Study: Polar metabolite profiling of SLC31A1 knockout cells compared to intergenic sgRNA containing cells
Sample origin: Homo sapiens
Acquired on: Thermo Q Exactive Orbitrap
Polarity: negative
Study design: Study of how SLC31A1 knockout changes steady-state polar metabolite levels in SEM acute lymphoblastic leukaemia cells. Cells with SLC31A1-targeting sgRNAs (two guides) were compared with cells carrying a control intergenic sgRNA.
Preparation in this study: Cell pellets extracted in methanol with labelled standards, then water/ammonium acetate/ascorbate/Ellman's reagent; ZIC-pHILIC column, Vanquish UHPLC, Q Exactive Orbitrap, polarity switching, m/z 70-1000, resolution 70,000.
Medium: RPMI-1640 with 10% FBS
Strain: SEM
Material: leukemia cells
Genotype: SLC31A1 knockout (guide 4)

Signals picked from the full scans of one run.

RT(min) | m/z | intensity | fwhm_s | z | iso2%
3.32 | 317.052 | 2.1e5 | 21 | - | -
3.32 | 343.067 | 2.0e5 | 30 | - | -
3.32 | 158.046 | 1.8e5 | 13 | - | -
3.32 | 269.030 | 1.7e5 | 24 | - | -
3.34 | 149.991 | 4.8e5 | 60 | - | -
3.34 | 75.009 | 1.8e5 | 23 | - | -
3.34 | 315.072 | 1.7e5 | 17 | - | -
3.36 | 166.985 | 1.5e6 | 113 | - | -
3.36 | 167.035 | 3.4e5 | 29 | - | -
3.38 | 918.830 | 5.7e5 | 14 | - | -
3.38 | 135.030 | 4.1e5 | 60 | - | -
3.38 | 413.030 | 3.7e5 | 11 | - | -
3.38 | 165.067 | 1.8e5 | 26 | - | -
3.39 | 379.007 | 8.5e5 | 26 | - | -
3.39 | 166.999 | 5.6e5 | 13 | - | -
3.39 | 117.019 | 4.8e5 | 13 | - | -
3.39 | 163.985 | 4.1e5 | 71 | - | -
3.39 | 194.987 | 3.4e5 | 60 | - | -
3.39 | 192.999 | 2.9e5 | 11 | - | -
3.39 | 153.019 | 2.1e5 | 18 | - | -
3.39 | 223.069 | 1.7e5 | 9 | - | -
3.41 | 89.024 | 6.4e5 | 10 | - | -
3.41 | 222.972 | 5.2e5 | 74 | - | -
3.41 | 137.997 | 4.9e5 | 76 | - | -
3.41 | 151.001 | 3.1e5 | 36 | - | -
3.41 | 196.025 | 2.9e5 | 13 | - | -
3.41 | 199.982 | 2.5e5 | 33 | - | -
3.41 | 285.062 | 2.4e5 | 29 | - | -
3.41 | 170.001 | 2.0e5 | 9 | - | -
3.43 | 148.023 | 9.1e5 | 87 | - | -
3.43 | 180.996 | 8.4e5 | 79 | - | -
3.43 | 183.030 | 6.9e5 | 16 | - | -
3.43 | 83.014 | 4.8e5 | 14 | - | -
3.43 | 148.946 | 4.6e5 | 46 | - | -
3.43 | 161.009 | 3.4e5 | 10 | - | -
3.43 | 147.986 | 3.3e5 | 18 | - | -
3.43 | 919.833 | 2.4e5 | 14 | - | -
3.43 | 235.170 | 2.0e5 | 11 | - | -
3.45 | 168.030 | 1.1e6 | 15 | - | -
3.45 | 584.908 | 9.9e5 | 9 | 1 | 37
